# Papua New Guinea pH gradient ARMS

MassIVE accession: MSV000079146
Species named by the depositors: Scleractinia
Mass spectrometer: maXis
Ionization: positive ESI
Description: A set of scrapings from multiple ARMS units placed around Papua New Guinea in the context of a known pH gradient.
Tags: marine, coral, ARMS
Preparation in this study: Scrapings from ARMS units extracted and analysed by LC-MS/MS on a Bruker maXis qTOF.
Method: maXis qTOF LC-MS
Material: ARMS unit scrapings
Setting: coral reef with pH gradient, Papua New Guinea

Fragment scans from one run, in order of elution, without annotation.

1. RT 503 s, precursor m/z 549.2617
155.073 21
194.118 28
218.130 24
252.122 22
261.215 20
268.115 27
285.143 20
298.913 18
313.180 18
371.243 19
372.175 23
392.199 22
394.409 23
421.233 23
437.248 22
449.218 23
476.216 69
486.262 18
493.291 18
501.231 26
503.243 77
504.248 40
504.279 45
505.248 22
521.254 100
522.265 30
534.234 22
547.402 19

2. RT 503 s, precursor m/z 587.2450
120.092 96
125.027 67
131.086 67
135.114 71
145.100 70
158.966 67
171.114 75
211.153 81
243.097 68
293.143 67
303.209 92
316.184 71
333.276 67
335.182 75
337.171 67
339.298 86
366.252 70
457.997 74
483.208 67
501.224 70
502.207 77
514.231 66
516.237 67
527.216 100
528.203 68
528.381 77
543.225 71
544.254 78

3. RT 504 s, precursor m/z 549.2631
129.986 24
136.117 27
183.048 22
199.141 20
262.926 27
328.230 25
342.163 28
357.208 23
377.233 26
397.764 29
399.242 26
453.348 23
475.254 26
477.222 24
478.268 28
479.271 20
479.369 30
481.206 30
482.189 22
489.259 22
503.238 64
505.245 23
508.380 23
510.366 23
521.253 100
522.257 55
531.243 23
547.355 27

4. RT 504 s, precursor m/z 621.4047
137.096 91
158.963 69
216.926 59
217.108 64
226.947 59
247.949 70
265.955 58
285.933 64
294.935 58
313.155 61
325.125 64
336.152 100
337.116 58
339.213 65
340.365 54
341.214 55
363.040 62
363.203 68
463.288 65
514.303 62
525.178 82
528.211 57
528.380 78
529.332 74
532.469 55
547.313 62
553.159 59
579.264 62

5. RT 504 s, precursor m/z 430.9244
138.133 16
149.998 10
158.962 61
204.143 15
222.184 9
226.950 100
227.958 11
231.027 13
233.028 15
234.038 9
294.880 15
302.017 16
319.157 14
330.125 12
345.210 13
364.220 19
371.225 10
387.197 12
389.165 16
389.201 12
390.168 11
391.160 22
392.151 10
393.311 9
429.178 11
429.244 13
429.281 14
429.320 14

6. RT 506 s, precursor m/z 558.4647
105.071 42
108.079 36
144.040 42
147.117 51
151.145 40
152.071 38
164.961 39
171.074 42
185.097 35
186.070 62
192.099 36
200.106 35
215.101 46
220.937 38
224.102 35
252.093 36
252.125 42
279.149 36
283.271 37
284.155 100
302.163 57
303.191 38
328.681 44
334.208 61
399.270 36
461.329 36
479.367 37
519.262 44

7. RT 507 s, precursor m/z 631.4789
109.100 8
134.038 4
143.084 7
177.162 6
197.080 4
216.909 5
226.948 8
240.226 5
247.236 5
250.977 6
261.116 6
265.245 5
288.925 7
327.227 100
328.230 20
330.040 6
333.251 5
343.247 6
346.237 5
351.235 5
357.206 11
359.216 7
359.247 5
360.206 4
411.246 6
471.331 5
545.384 5
629.386 7

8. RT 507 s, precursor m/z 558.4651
106.072 48
115.038 100
118.061 46
164.067 39
173.122 43
187.077 42
204.076 39
216.916 36
224.090 41
232.094 39
238.155 36
256.190 48
275.185 43
284.168 86
292.140 37
296.284 36
302.171 79
322.209 39
334.204 40
356.804 36
361.166 50
389.222 42
394.334 43
426.245 45
451.305 41
463.370 39
475.297 39
516.243 37

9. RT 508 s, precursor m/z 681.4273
158.969 73
200.946 44
205.115 51
246.144 49
249.110 44
252.960 49
255.000 47
289.153 50
310.925 57
325.241 49
327.217 62
349.279 51
352.205 46
365.296 49
377.199 49
395.224 60
468.289 45
469.569 44
478.129 59
527.306 86
528.335 49
545.327 60
547.151 51
589.364 43
603.384 100
604.362 57
605.380 96
635.463 56

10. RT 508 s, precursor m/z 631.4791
129.991 13
173.093 13
196.073 13
221.929 14
226.948 21
277.102 15
288.943 13
289.163 15
290.926 18
306.224 16
325.237 15
327.226 100
328.218 15
328.248 16
329.226 22
332.140 12
342.218 16
356.916 14
359.211 18
362.923 12
366.309 15
377.195 13
429.331 16
432.248 16
494.176 14
549.327 13
599.357 15
629.337 15

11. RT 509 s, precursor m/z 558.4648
117.071 37
164.062 31
168.062 32
186.074 41
187.147 42
192.068 27
197.074 33
200.947 36
202.172 39
216.923 31
220.124 33
220.174 29
224.096 40
234.102 39
269.139 29
274.184 100
275.185 37
282.150 30
284.164 56
285.167 28
302.174 73
316.188 27
334.203 29
355.188 29
356.998 29
357.213 31
446.115 33
542.306 35

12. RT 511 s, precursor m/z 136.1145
94.065 16
106.066 17
107.075 20
120.078 69
121.088 100
132.080 14
134.100 21
